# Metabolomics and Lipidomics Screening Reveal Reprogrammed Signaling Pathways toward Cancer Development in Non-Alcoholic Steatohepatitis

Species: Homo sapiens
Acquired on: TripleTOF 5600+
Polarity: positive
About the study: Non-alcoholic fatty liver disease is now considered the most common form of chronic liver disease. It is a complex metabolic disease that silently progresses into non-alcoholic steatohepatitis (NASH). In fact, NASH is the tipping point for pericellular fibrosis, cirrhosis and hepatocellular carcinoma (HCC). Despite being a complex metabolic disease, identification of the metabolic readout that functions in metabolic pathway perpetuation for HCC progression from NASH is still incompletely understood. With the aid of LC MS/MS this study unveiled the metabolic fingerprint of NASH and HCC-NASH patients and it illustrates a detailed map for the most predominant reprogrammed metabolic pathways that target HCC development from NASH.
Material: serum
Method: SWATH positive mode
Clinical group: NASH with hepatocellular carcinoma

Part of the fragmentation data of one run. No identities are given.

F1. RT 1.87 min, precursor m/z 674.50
• "135.002","100.0"
• "191.039","41.2"
• "203.051","36.4"
• "256.820","46.9"
• "304.975","88.9"
• "306.971","39.5"
• "308.877","40.1"
• "310.875","34.0"
• "314.999","69.0"
• "359.033","50.8"

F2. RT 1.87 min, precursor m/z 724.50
• "135.003","100.0"
• "150.976","37.4"
• "203.052","88.7"
• "304.977","77.4"
• "308.877","41.4"
• "315.004","62.6"
• "359.032","85.9"
• "362.931","41.9"
• "480.856","38.9"
• "706.798","37.2"

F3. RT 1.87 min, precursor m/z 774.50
• "488.655","78.4"
• "490.654","97.8"
• "548.613","89.3"
• "550.611","80.1"
• "604.574","77.6"
• "606.569","99.0"
• "608.565","98.6"
• "664.529","100.0"
• "666.527","85.2"
• "668.519","72.7"

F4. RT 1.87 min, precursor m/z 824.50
• "135.003","57.8"
• "203.054","85.3"
• "304.974","41.9"
• "608.567","47.0"
• "664.527","74.3"
• "666.528","44.4"
• "778.456","38.6"
• "780.447","68.2"
• "782.445","100.0"
• "784.458","73.7"

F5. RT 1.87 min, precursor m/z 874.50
• "135.002","36.4"
• "203.052","37.2"
• "772.638","36.9"
• "778.445","45.6"
• "780.441","94.0"
• "782.436","100.0"
• "784.451","52.2"
• "796.426","48.0"
• "798.416","52.0"
• "852.475","37.3"

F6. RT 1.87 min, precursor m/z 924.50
• "203.052","54.9"
• "780.451","59.2"
• "782.439","56.1"
• "784.445","87.9"
• "786.433","63.8"
• "796.441","91.0"
• "798.409","100.0"
• "800.417","71.1"
• "846.537","56.6"
• "910.639","64.9"

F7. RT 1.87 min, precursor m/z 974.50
• "778.439","42.4"
• "780.438","79.9"
• "782.442","100.0"
• "784.436","81.1"
• "786.430","53.3"
• "796.427","42.9"
• "798.416","70.8"
• "800.423","50.0"
• "956.314","49.6"
• "958.316","41.5"

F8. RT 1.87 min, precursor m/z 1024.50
• "778.452","37.7"
• "780.454","76.0"
• "782.440","100.0"
• "784.443","96.1"
• "786.438","44.0"
• "796.407","47.2"
• "798.409","59.6"
• "800.416","37.8"
• "802.409","38.8"
• "1014.288","41.1"

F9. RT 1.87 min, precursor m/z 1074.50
• "780.450","69.2"
• "782.448","88.6"
• "784.449","79.9"
• "798.414","89.6"
• "836.509","58.9"
• "850.480","59.6"
• "906.532","56.6"
• "940.654","57.8"
• "1057.590","73.5"
• "1064.436","100.0"

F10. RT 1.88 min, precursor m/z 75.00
• "59.060","55.6"
• "59.863","4.1"
• "60.044","100.0"
• "61.042","28.5"

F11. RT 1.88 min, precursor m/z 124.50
• "58.064","90.3"
• "59.071","32.9"
• "60.044","36.7"
• "70.065","34.8"
• "72.080","28.6"
• "80.947","16.9"
• "84.044","31.0"
• "104.106","16.4"
• "114.065","20.7"
• "118.086","100.0"

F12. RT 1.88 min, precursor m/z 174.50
• "59.060","23.3"
• "60.080","15.8"
• "70.064","33.8"
• "80.946","35.6"
• "85.027","22.8"
• "103.037","21.1"
• "118.085","68.1"
• "135.002","42.3"
• "157.095","23.8"
• "162.111","100.0"

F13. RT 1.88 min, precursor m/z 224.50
• "80.948","18.2"
• "82.945","10.4"
• "90.977","12.9"
• "135.002","59.5"
• "144.101","20.8"
• "149.023","8.5"
• "191.040","10.3"
• "203.053","100.0"
• "204.055","14.0"
• "205.157","21.4"

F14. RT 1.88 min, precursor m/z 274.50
• "80.948","47.6"
• "82.945","18.5"
• "135.003","100.0"
• "149.024","80.2"
• "150.977","20.3"
• "162.051","30.6"
• "164.922","14.2"
• "203.054","57.8"
• "216.923","13.6"
• "225.035","11.9"

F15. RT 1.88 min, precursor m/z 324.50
• "80.948","19.2"
• "82.945","6.8"
• "96.922","5.6"
• "135.002","100.0"
• "150.975","10.0"
• "162.048","9.5"
• "191.040","12.4"
• "196.864","5.4"
• "203.052","33.9"
• "216.921","6.2"

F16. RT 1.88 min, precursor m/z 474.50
• "135.003","100.0"
• "150.977","18.7"
• "191.041","18.8"
• "196.867","20.4"
• "256.823","28.2"
• "270.975","18.7"
• "304.976","19.5"
• "341.018","24.5"
• "359.030","20.8"
• "445.119","25.7"

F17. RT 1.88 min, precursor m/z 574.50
• "135.001","100.0"
• "150.975","32.4"
• "191.037","24.5"
• "203.050","24.7"
• "256.820","23.8"
• "260.948","18.8"
• "270.974","20.7"
• "304.972","33.2"
• "315.003","28.4"
• "359.027","37.2"

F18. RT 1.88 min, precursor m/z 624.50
• "135.001","100.0"
• "254.823","31.5"
• "256.819","39.3"
• "270.974","30.8"
• "304.974","45.6"
• "315.002","47.6"
• "355.067","31.1"
• "359.029","44.9"
• "362.930","29.4"
• "610.182","44.3"

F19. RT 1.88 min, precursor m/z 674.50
• "135.001","100.0"
• "191.039","29.2"
• "254.821","33.5"
• "256.820","37.5"
• "304.973","57.4"
• "306.968","38.5"
• "310.874","34.3"
• "314.999","32.7"
• "359.027","45.2"
• "362.933","28.9"

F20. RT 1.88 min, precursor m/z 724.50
• "135.001","99.5"
• "150.976","42.2"
• "191.039","37.6"
• "203.052","100.0"
• "219.028","39.9"
• "304.974","68.7"
• "315.001","75.4"
• "359.029","78.3"
• "362.935","40.6"
• "708.784","38.2"

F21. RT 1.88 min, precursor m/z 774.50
• "546.611","56.3"
• "548.607","71.3"
• "604.570","68.9"
• "606.570","100.0"
• "608.567","69.9"
• "662.528","67.4"
• "664.524","82.9"
• "666.522","70.0"
• "668.517","63.3"
• "724.482","73.4"

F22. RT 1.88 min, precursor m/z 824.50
• "135.002","55.6"
• "203.051","59.7"
• "315.003","44.2"
• "359.028","60.3"
• "666.519","50.0"
• "668.517","45.3"
• "780.453","77.4"
• "782.449","100.0"
• "784.445","68.4"
• "802.408","49.7"

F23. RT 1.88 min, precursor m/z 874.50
• "577.506","36.1"
• "778.441","79.9"
• "780.440","64.2"
• "782.439","100.0"
• "784.443","46.1"
• "796.423","38.3"
• "798.411","43.0"
• "800.419","49.3"
• "858.468","34.8"
• "871.487","36.4"

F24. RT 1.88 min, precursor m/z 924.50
• "203.052","89.1"
• "770.633","58.3"
• "782.451","90.4"
• "784.438","100.0"
• "786.435","67.1"
• "796.421","74.9"
• "798.416","83.1"
• "800.407","100.0"
• "802.410","58.3"
• "906.521","73.2"

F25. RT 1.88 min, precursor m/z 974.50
• "778.444","68.5"
• "780.435","91.7"
• "782.448","100.0"
• "784.426","85.0"
• "786.439","75.0"
• "798.416","86.1"
• "954.323","59.2"
• "958.313","87.0"
• "960.318","61.1"
• "972.287","68.3"

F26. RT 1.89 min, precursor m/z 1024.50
• "778.447","47.1"
• "780.438","74.5"
• "782.442","100.0"
• "784.435","68.7"
• "796.417","67.3"
• "798.409","61.2"
• "800.415","55.0"
• "1014.295","46.2"
• "1018.276","41.9"
• "1020.273","42.4"

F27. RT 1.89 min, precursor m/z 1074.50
• "780.454","80.5"
• "782.446","100.0"
• "784.438","87.5"
• "798.415","56.1"
• "836.501","53.0"
• "890.552","53.3"
• "892.527","62.1"
• "1062.409","59.7"
• "1064.445","58.2"
• "1068.404","55.2"

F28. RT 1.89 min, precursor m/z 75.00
• "58.066","4.0"
• "59.060","59.3"
• "60.044","100.0"
• "61.043","20.3"

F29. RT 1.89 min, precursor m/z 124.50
• "58.064","96.1"
• "59.071","33.3"
• "60.043","30.2"
• "70.064","36.5"
• "72.080","26.5"
• "80.946","15.0"
• "84.043","27.7"
• "104.105","17.5"
• "114.064","17.3"
• "118.084","100.0"

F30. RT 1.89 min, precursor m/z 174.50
• "59.061","19.6"
• "70.064","28.0"
• "80.947","29.2"
• "82.944","16.0"
• "85.028","18.2"
• "103.039","20.1"
• "118.086","62.4"
• "135.003","35.9"
• "157.098","22.2"
• "162.112","100.0"

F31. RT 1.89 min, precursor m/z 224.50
• "80.948","19.4"
• "82.944","9.1"
• "90.977","10.9"
• "135.003","69.2"
• "144.102","15.2"
• "149.023","11.5"
• "187.059","9.1"
• "203.054","100.0"
• "204.058","12.2"
• "205.159","22.9"

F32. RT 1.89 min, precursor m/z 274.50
• "80.947","72.5"
• "82.944","26.8"
• "90.976","9.2"
• "96.922","10.9"
• "135.003","100.0"
• "149.024","92.5"
• "150.977","10.4"
• "162.050","21.6"
• "164.922","10.4"
• "203.052","40.5"

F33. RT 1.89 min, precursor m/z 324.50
• "80.946","14.8"
• "82.943","4.2"
• "96.919","4.8"
• "135.001","100.0"
• "150.975","10.6"
• "162.048","7.2"
• "164.920","5.6"
• "191.039","9.5"
• "203.050","30.5"
• "260.947","5.0"

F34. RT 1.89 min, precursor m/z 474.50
• "135.003","100.0"
• "150.978","15.5"
• "191.041","18.2"
• "196.865","17.6"
• "254.824","18.0"
• "256.823","23.3"
• "304.975","19.6"
• "341.018","24.4"
• "359.033","18.6"
• "445.124","20.9"

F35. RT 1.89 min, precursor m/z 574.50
• "135.001","100.0"
• "150.974","29.0"
• "191.038","23.3"
• "256.819","31.6"
• "270.978","22.9"
• "304.972","39.5"
• "310.874","18.8"
• "315.002","28.2"
• "359.029","48.2"
• "362.931","20.7"

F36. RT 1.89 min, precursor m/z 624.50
• "135.001","100.0"
• "150.974","28.9"
• "256.819","39.3"
• "304.973","57.7"
• "315.000","43.4"
• "355.065","31.4"
• "359.028","60.2"
• "362.934","32.1"
• "372.736","28.7"
• "610.178","59.9"

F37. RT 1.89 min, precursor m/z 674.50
• "135.003","100.0"
• "203.051","40.8"
• "256.821","29.4"
• "304.976","82.3"
• "306.971","33.6"
• "308.878","37.0"
• "310.881","31.1"
• "315.004","44.8"
• "359.032","68.6"
• "362.937","30.2"

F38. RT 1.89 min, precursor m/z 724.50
• "135.002","92.2"
• "203.052","79.9"
• "219.028","38.2"
• "304.972","92.9"
• "308.878","36.2"
• "315.002","52.9"
• "326.849","35.4"
• "359.029","100.0"
• "362.933","45.9"
• "364.923","42.6"

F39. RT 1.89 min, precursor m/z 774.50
• "432.691","60.0"
• "488.655","83.2"
• "546.606","62.8"
• "548.607","80.2"
• "550.603","78.2"
• "606.569","100.0"
• "608.564","80.4"
• "662.525","59.9"
• "664.529","64.0"
• "666.516","78.0"

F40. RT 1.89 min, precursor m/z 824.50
• "135.001","75.5"
• "203.052","80.5"
• "359.032","75.0"
• "666.524","62.5"
• "756.438","67.5"
• "780.447","91.0"
• "782.452","85.2"
• "784.430","77.7"
• "786.432","66.8"
• "802.419","100.0"

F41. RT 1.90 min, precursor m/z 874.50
• "135.002","43.1"
• "203.053","100.0"
• "315.000","45.7"
• "359.032","44.4"
• "778.444","49.3"
• "780.448","55.6"
• "782.451","82.6"
• "784.444","53.9"
• "854.483","63.7"
• "865.739","39.5"

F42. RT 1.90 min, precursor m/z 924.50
• "784.443","100.0"
• "786.445","82.4"
• "788.443","38.5"
• "796.422","80.5"
• "798.414","100.0"
• "800.416","87.2"
• "814.392","40.5"
• "902.703","35.9"
• "904.532","44.8"
• "906.534","51.8"

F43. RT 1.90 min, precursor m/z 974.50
• "778.448","39.7"
• "780.448","72.0"
• "782.439","100.0"
• "784.442","62.7"
• "786.442","48.8"
• "796.423","42.7"
• "798.423","68.6"
• "800.410","48.0"
• "802.412","42.2"
• "836.517","49.7"

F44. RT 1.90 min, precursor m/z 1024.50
• "778.453","41.9"
• "780.436","92.3"
• "782.440","89.7"
• "784.439","56.2"
• "786.430","43.3"
• "794.415","47.3"
• "796.419","56.2"
• "798.419","100.0"
• "800.416","49.8"
• "1016.252","43.6"

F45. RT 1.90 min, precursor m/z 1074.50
• "219.022","47.3"
• "778.449","67.9"
• "780.433","60.5"
• "782.438","88.0"
• "784.445","100.0"
• "800.412","59.8"
• "834.490","67.8"
• "836.502","58.3"
• "904.526","49.5"
• "1066.445","61.2"

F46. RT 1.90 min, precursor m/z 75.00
• "55.052","5.8"
• "58.064","4.5"
• "59.058","62.8"
• "60.043","100.0"
• "61.040","24.0"
• "70.063","5.2"

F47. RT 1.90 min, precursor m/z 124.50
• "55.055","12.9"
• "58.066","81.5"
• "59.073","24.5"
• "60.045","44.7"
• "70.066","38.8"
• "72.081","26.9"
• "80.948","13.9"
• "84.045","27.1"
• "114.066","18.2"
• "118.087","100.0"

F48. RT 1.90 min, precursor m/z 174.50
• "59.061","18.6"
• "60.080","16.5"
• "70.065","31.5"
• "80.947","35.7"
• "85.028","22.7"
• "103.039","19.5"
• "118.086","61.5"
• "135.002","40.1"
• "157.096","26.7"
• "162.112","100.0"

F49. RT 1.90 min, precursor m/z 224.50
• "80.948","19.1"
• "82.945","9.8"
• "90.977","11.2"
• "135.003","80.4"
• "144.101","19.3"
• "149.021","10.1"
• "191.042","8.9"
• "203.054","100.0"
• "204.058","9.3"
• "205.160","20.1"

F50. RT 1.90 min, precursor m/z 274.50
• "80.946","49.6"
• "82.944","16.1"
• "96.919","7.8"
• "135.002","100.0"
• "149.023","84.5"
• "150.026","10.5"
• "150.977","14.0"
• "162.051","23.0"
• "164.922","8.3"
• "203.053","46.1"

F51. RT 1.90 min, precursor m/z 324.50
• "80.948","15.2"
• "82.945","6.4"
• "135.003","100.0"
• "136.007","4.7"
• "138.907","4.9"
• "150.977","9.7"
• "162.050","10.0"
• "164.921","6.5"
• "191.042","11.3"
• "203.053","29.5"

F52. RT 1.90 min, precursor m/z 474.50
• "135.002","100.0"
• "191.039","18.2"
• "254.823","22.9"
• "256.821","22.9"
• "304.974","21.9"
• "315.002","20.0"
• "341.017","24.7"
• "359.028","21.7"
• "362.935","18.9"
• "445.118","21.5"

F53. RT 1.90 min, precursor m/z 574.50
• "135.001","100.0"
• "150.975","29.5"
• "191.040","19.3"
• "256.820","28.6"
• "304.971","33.9"
• "306.970","19.9"
• "315.005","30.1"
• "359.029","43.4"
• "362.932","23.1"
• "480.850","19.9"

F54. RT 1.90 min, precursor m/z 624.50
• "135.002","100.0"
• "150.976","33.8"
• "254.823","25.9"
• "256.820","34.6"
• "304.976","37.4"
• "315.002","40.5"
• "355.069","21.3"
• "359.030","58.1"
• "610.184","28.2"
• "611.184","27.0"

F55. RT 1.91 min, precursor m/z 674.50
• "135.003","100.0"
• "150.975","30.2"
• "203.053","33.7"
• "254.825","28.3"
• "256.822","32.6"
• "304.975","66.9"
• "310.872","35.5"
• "315.006","31.2"
• "359.031","59.6"
• "362.937","32.5"

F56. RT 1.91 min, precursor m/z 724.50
• "135.003","88.4"
• "203.052","45.9"
• "304.974","82.0"
• "306.971","37.2"
• "315.005","59.4"
• "359.030","100.0"
• "362.931","50.1"
• "596.770","32.5"
• "708.786","32.7"
• "712.677","33.3"

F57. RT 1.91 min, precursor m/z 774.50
• "490.652","90.4"
• "546.613","94.9"
• "548.602","96.5"
• "604.573","84.6"
• "606.567","96.1"
• "608.562","89.6"
• "664.528","95.0"
• "666.519","100.0"
• "668.517","78.1"
• "724.487","76.5"

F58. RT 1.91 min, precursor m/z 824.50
• "135.002","66.3"
• "203.052","100.0"
• "359.027","68.1"
• "664.529","56.7"
• "666.522","59.2"
• "724.476","63.1"
• "780.448","75.0"
• "782.442","91.7"
• "784.442","71.2"
• "802.412","55.3"

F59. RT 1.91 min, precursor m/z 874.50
• "135.002","47.0"
• "359.030","42.7"
• "778.462","40.0"
• "780.447","66.8"
• "782.433","100.0"
• "784.434","44.1"
• "796.411","48.4"
• "798.412","43.2"
• "802.420","39.8"
• "852.477","53.4"

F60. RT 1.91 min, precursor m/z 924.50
• "780.443","42.9"
• "782.437","51.5"
• "784.443","49.6"
• "786.437","62.8"
• "796.411","60.4"
• "798.417","100.0"
• "800.410","40.6"
• "802.414","54.9"
• "904.537","69.2"
• "906.527","51.2"
